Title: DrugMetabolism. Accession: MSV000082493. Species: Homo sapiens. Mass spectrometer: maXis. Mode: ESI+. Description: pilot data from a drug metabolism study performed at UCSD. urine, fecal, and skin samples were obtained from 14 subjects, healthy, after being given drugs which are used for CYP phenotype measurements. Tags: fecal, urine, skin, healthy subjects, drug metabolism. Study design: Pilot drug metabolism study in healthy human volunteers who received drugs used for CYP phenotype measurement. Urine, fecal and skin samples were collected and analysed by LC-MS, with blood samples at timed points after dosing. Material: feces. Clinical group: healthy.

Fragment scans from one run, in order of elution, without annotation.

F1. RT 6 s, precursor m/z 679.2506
strong (>30%): 337.1069 365.1377 366.1390
medium (5-30%): 337.0730 365.0832 507.8436 528.0206 622.9691
weak (<5%): 365.0297 410.8257 486.3101 502.9266 514.8424 520.9574 531.7759 535.9321 581.0660

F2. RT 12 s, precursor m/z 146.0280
strong (>30%): 84.0760 91.0658 114.0717 123.0769 130.0838
medium (5-30%): 80.0548 84.0580 84.9540 90.0575 93.0652 96.0589 97.0252 105.0638 113.1014 115.0348 129.1000 137.0755 143.0547

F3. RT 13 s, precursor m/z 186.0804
strong (>30%): 120.0582 154.0737 156.0753 162.0131 168.0652 171.0159 176.0405 177.0779 186.0802
medium (5-30%): 112.0371 113.0652 139.0065 148.0127 149.0583 157.0689 158.0582 175.0750 184.1128

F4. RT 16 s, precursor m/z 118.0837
strong (>30%): 101.0555 118.0839
medium (5-30%): 100.0723
weak (<5%): 83.0456 101.0755

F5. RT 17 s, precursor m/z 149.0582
strong (>30%): 149.0570
medium (5-30%): 84.0414 102.0514 130.0465
weak (<5%): 78.9926 84.0189 102.0861 104.0464 105.0310 109.1010 112.0854 115.9979 121.0140 128.0162 130.0215 131.0509 131.9982 146.0234

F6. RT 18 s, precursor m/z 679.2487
strong (>30%): 365.1364
medium (5-30%): 337.1087 338.1114 366.1403
weak (<5%): 316.0117 325.0256 339.1154 349.9740 355.0556 400.0180 427.4957 456.0379 461.1458 463.9223 482.5532 561.1055 616.0129 659.2305

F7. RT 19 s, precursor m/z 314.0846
strong (>30%): 149.0586 314.0847
medium (5-30%): 150.0602 294.1077 296.0732
weak (<5%): 276.0869

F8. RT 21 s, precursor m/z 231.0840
strong (>30%): 231.0847
medium (5-30%): 100.0713 179.0209 207.0314 214.1143
weak (<5%): 86.0837 97.0579 143.0867 157.9914 160.9986 165.0308 182.0791 184.0427 184.1035 207.0068 214.0741 215.0213 229.1619

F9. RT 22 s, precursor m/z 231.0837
strong (>30%): 231.0831
weak (<5%): 86.0503 129.1032 130.0450 145.0474 155.0657 162.9740 171.1586 182.0787 186.1090 188.1654 188.9857 198.0809 207.0189 228.0442 228.1070 229.1560

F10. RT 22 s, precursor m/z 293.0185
strong (>30%): 190.9612 195.0534 230.1391 258.1358 276.1425
medium (5-30%): 130.0849 174.9900 175.0735 191.9634 208.9728 212.1426 231.1404 234.0670 236.0494 238.0711 248.1441 273.9791 291.1341

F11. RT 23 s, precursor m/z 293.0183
strong (>30%): 276.1455
medium (5-30%): 132.0980 144.0987 162.9676 172.9536 230.1372 231.0826 236.0509 248.1499 258.1371
weak (<5%): 173.0709 182.0264 190.9602 191.9697 215.0244 240.1121 273.1598 275.0076

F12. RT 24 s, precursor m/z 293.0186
strong (>30%): 258.1327 276.1433
medium (5-30%): 132.1015 144.1044 195.0512 212.1340 230.1388 248.1448 277.1497 290.9778
weak (<5%): 86.0918 145.1067 156.9780 168.0955 259.1300 276.0854 291.1640 293.0194

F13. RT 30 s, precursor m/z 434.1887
strong (>30%): 434.1919
medium (5-30%): 90.0844 105.0311 125.1064 126.0543 155.0009 173.0677 178.1093 220.0620 296.1486 299.1532 324.1393 329.1949 352.2220 369.9693 375.8138 394.1564 401.6968

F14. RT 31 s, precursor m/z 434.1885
strong (>30%): 434.1898
medium (5-30%): 201.0685 288.1090 306.1297 335.9907 365.1486 368.2215 372.9155 389.1763
weak (<5%): 127.0872 153.0996 233.0860 281.1991 289.1614 313.9807 323.1543 388.9028 417.1584

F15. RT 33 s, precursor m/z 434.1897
strong (>30%): 434.1921
weak (<5%): 118.0931 149.0609 161.0244 169.0945 262.1493 267.9589 318.0843 325.1512 337.0140 337.9679 342.0872 346.0838 373.1833 378.3283 389.1731 392.1863 418.1799

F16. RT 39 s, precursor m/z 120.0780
strong (>30%): 120.0784
medium (5-30%): 74.9253 78.9975 96.9972 108.0402
weak (<5%): 103.0519

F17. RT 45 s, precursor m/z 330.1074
strong (>30%): 149.0581
medium (5-30%): 97.0250 165.1129 166.0387 166.0878 194.9697 199.0184 208.0591 217.0350 255.0556 259.1025 264.1252 292.1223 293.1264 302.9660 309.0829 310.1288 311.1330

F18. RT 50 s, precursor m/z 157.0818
strong (>30%): 157.0816
medium (5-30%): 74.9170 85.9247 93.0166 96.0478 106.9945 124.9998 140.0460 142.8626 143.1742 146.9636

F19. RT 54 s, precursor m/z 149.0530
strong (>30%): 105.0327 116.9723

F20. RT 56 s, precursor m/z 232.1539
strong (>30%): 105.0293 181.0317 197.0095 203.0133 206.9638 209.1090 232.1579

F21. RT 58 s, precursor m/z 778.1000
strong (>30%): 157.0838
medium (5-30%): 159.0622 298.8766 346.1079 479.9852 546.9160 565.6552 592.8244 600.0699 606.6975 614.6344 631.1229 637.4442 641.7977 644.0051 666.9313 776.2115
weak (<5%): 597.6799

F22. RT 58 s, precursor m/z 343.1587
strong (>30%): 163.0742
medium (5-30%): 105.0288 149.0586 164.0775 193.1225 211.1112 214.9856 223.0890 289.1714 297.8998 313.1860 331.3732 341.2674

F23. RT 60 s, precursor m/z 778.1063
strong (>30%): 157.0833
medium (5-30%): 158.0849 159.0833 568.8668 578.4387 603.2549 617.1420 622.0052 705.9814 719.4701
weak (<5%): 158.0663 439.9884 463.2177 537.9740 552.4188 642.3957 670.2408 735.0026

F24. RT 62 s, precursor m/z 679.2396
strong (>30%): 337.1065 365.1355
medium (5-30%): 338.1084 366.1393 367.1447 369.8492 454.3637 505.6993 568.5959
weak (<5%): 362.9291 366.1099 451.0504 483.0619 501.1523 507.0537 602.9672 603.7645 634.1420

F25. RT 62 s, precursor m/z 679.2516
strong (>30%): 337.1062 365.1347 366.1417
medium (5-30%): 283.0899 477.0705 526.5051 538.5786 675.5045
weak (<5%): 336.3088 365.0681 460.9232 499.8867 501.6721 513.0292 513.0908 524.0356 543.1233 615.0938

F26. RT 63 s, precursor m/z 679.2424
strong (>30%): 337.1057 365.1364
medium (5-30%): 338.0973 338.1248 366.1380 596.8044 624.9929
weak (<5%): 325.0019 345.3060 372.0551 494.9387 530.6753 539.0112 543.9860 546.9747 588.9915 634.4932 640.9639

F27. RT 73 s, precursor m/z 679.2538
strong (>30%): 337.1049 365.1373
medium (5-30%): 338.1044 366.1443 367.1364 446.3802 519.2589 555.1429 558.9260 570.5434 574.9348 622.0399 667.9923
weak (<5%): 284.9258 331.9739 338.1351 365.6810 621.9982

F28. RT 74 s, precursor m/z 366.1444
strong (>30%): 86.0947 182.0445 188.0652 229.0827 231.0811 235.1100 239.0560 243.0999 249.1504 302.3502 305.1831 307.0841 312.9690 338.9235 342.8934 355.1018 362.9677 364.2545

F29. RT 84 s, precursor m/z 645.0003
strong (>30%): 337.1039 462.5006 571.6952 645.0043
medium (5-30%): 353.1934 447.0948 467.1044 471.0623 507.0805 518.7542 557.5519 557.9617 576.9583 582.8547 602.0279 612.7119 632.4731 642.4944

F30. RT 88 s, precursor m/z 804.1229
strong (>30%): 183.0976
medium (5-30%): 183.0622 184.1026 605.4003 644.0089
weak (<5%): 410.0009 413.6833 422.4795 516.4371 517.1427 566.9462 594.6055 759.2150 781.9775
